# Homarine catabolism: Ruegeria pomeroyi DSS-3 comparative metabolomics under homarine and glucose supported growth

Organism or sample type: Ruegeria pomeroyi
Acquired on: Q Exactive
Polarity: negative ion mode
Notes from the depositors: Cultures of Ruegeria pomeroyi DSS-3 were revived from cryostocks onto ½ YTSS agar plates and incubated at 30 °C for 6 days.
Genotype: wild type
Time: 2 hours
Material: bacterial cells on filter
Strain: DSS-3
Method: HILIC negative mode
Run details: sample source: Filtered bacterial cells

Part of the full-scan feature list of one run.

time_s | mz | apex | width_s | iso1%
727 | 312.8991 | 1.2e5 | 33 | -
727 | 304.1152 | 1.2e5 | 7 | -
727 | 129.0182 | 6.0e4 | 18 | -
727 | 341.1090 | 4.2e4 | 8 | -
728 | 61.0266 | 5.3e4 | 7 | -
729 | 100.9844 | 1.8e5 | 87 | -
729 | 294.8882 | 7.6e4 | 37 | -
729 | 150.9371 | 5.0e4 | 55 | -
730 | 332.8842 | 5.6e4 | 7 | -
730 | 132.9833 | 4.0e4 | 23 | -
731 | 65.0132 | 1.9e5 | 10 | -
731 | 120.0370 | 9.3e4 | 11 | -
731 | 212.9374 | 8.5e4 | 50 | -
731 | 175.0617 | 6.5e4 | 17 | -
731 | 95.9835 | 4.7e4 | 9 | -
731 | 84.9894 | 4.0e4 | 18 | -
731 | 234.9323 | 3.8e4 | 23 | -
732 | 77.0534 | 3.3e5 | 10 | -
732 | 252.9304 | 6.4e4 | 20 | -
732 | 87.0188 | 5.4e4 | 10 | -
733 | 102.0264 | 1.2e5 | 19 | -
733 | 105.9347 | 4.5e4 | 77 | -
734 | 134.9595 | 1.9e5 | 66 | -
734 | 194.9393 | 1.9e5 | 58 | -
734 | 167.9963 | 6.0e4 | 8 | -
734 | 61.0366 | 5.3e4 | 9 | -
734 | 113.0345 | 4.3e4 | 16 | -
735 | 99.0075 | 1.1e5 | 10 | -
735 | 177.0397 | 6.1e4 | 11 | -
736 | 388.9339 | 5.2e4 | 8 | -
736 | 152.9702 | 3.5e4 | 5 | -
737 | 145.0510 | 3.6e5 | 5 | -
737 | 105.0446 | 2.2e5 | 6 | -
737 | 118.0399 | 2.1e5 | 5 | -
737 | 130.0400 | 2.0e5 | 4 | -
737 | 148.0506 | 1.9e5 | 6 | -
737 | 121.0508 | 1.8e5 | 4 | -
737 | 131.0352 | 1.8e5 | 4 | -
737 | 171.0668 | 1.8e5 | 4 | -
737 | 133.0509 | 1.7e5 | 4 | -
737 | 163.0616 | 1.5e5 | 4 | -
737 | 134.0349 | 1.4e5 | 11 | -
737 | 159.0667 | 1.3e5 | 5 | -
737 | 157.0510 | 1.3e5 | 8 | -
737 | 122.0348 | 1.3e5 | 6 | -
737 | 186.0777 | 1.2e5 | 12 | -
737 | 147.0666 | 1.2e5 | 5 | -
737 | 138.0662 | 1.1e5 | 31 | -
737 | 177.0773 | 9.0e4 | 3 | -
737 | 189.0775 | 8.1e4 | 7 | -
737 | 144.0558 | 7.8e4 | 6 | -
737 | 170.0089 | 5.9e4 | 10 | -
737 | 149.0459 | 5.8e4 | 15 | -
737 | 323.0290 | 4.7e4 | 11 | -
738 | 310.9567 | 5.4e4 | 8 | -
739 | 184.9936 | 4.6e4 | 12 | -
739 | 112.0141 | 4.2e4 | 15 | -
739 | 134.0713 | 3.8e4 | 9 | -
740 | 138.9862 | 6.2e4 | 10 | -
740 | 87.0187 | 5.4e4 | 96 | -
740 | 141.0004 | 4.6e4 | 86 | -
741 | 318.9795 | 1.4e5 | 9 | -
741 | 396.9569 | 1.4e5 | 14 | 24
741 | 61.0043 | 6.9e4 | 18 | -
742 | 61.0163 | 2.8e5 | 4 | -
742 | 166.9954 | 1.1e5 | 12 | -
742 | 239.1399 | 4.6e4 | 9 | -
742 | 82.0479 | 3.7e4 | 22 | -
743 | 163.0240 | 4.8e4 | 13 | -
743 | 94.9305 | 4.7e4 | 10 | -
744 | 61.0169 | 3.6e5 | 7 | -
744 | 233.0775 | 5.7e4 | 11 | -
744 | 95.0277 | 4.5e4 | 9 | -
745 | 195.0293 | 6.7e4 | 10 | -
745 | 160.0242 | 4.7e4 | 9 | -
746 | 214.0789 | 6.2e4 | 11 | -
746 | 129.0546 | 4.1e4 | 26 | -
747 | 227.2807 | 4.8e4 | 16 | -
747 | 139.9745 | 3.9e4 | 63 | -
748 | 297.1069 | 6.9e4 | 11 | -
748 | 140.9851 | 4.7e4 | 40 | -
748 | 257.1144 | 3.8e4 | 7 | -
749 | 61.0108 | 5.0e4 | 15 | -
749 | 129.0295 | 3.9e4 | 10 | -
750 | 152.9702 | 3.9e4 | 11 | -
750 | 108.9950 | 3.6e4 | 40 | -
750 | 175.9534 | 3.4e4 | 9 | -
751 | 78.9176 | 5.2e4 | 33 | -
751 | 96.0555 | 4.1e4 | 11 | -
751 | 166.0501 | 3.9e4 | 49 | -
753 | 133.0132 | 3.8e5 | 14 | -
753 | 193.0347 | 1.3e5 | 17 | -
753 | 156.9956 | 4.1e4 | 15 | -
753 | 194.9962 | 4.0e4 | 9 | -
754 | 161.0082 | 3.6e4 | 6 | -
754 | 218.9630 | 3.6e4 | 24 | -
754 | 214.0805 | 8.3e4 | 22 | -
754 | 103.0388 | 4.5e4 | 34 | -
755 | 61.0168 | 2.6e5 | 11 | -
755 | 65.0132 | 1.5e5 | 5 | -
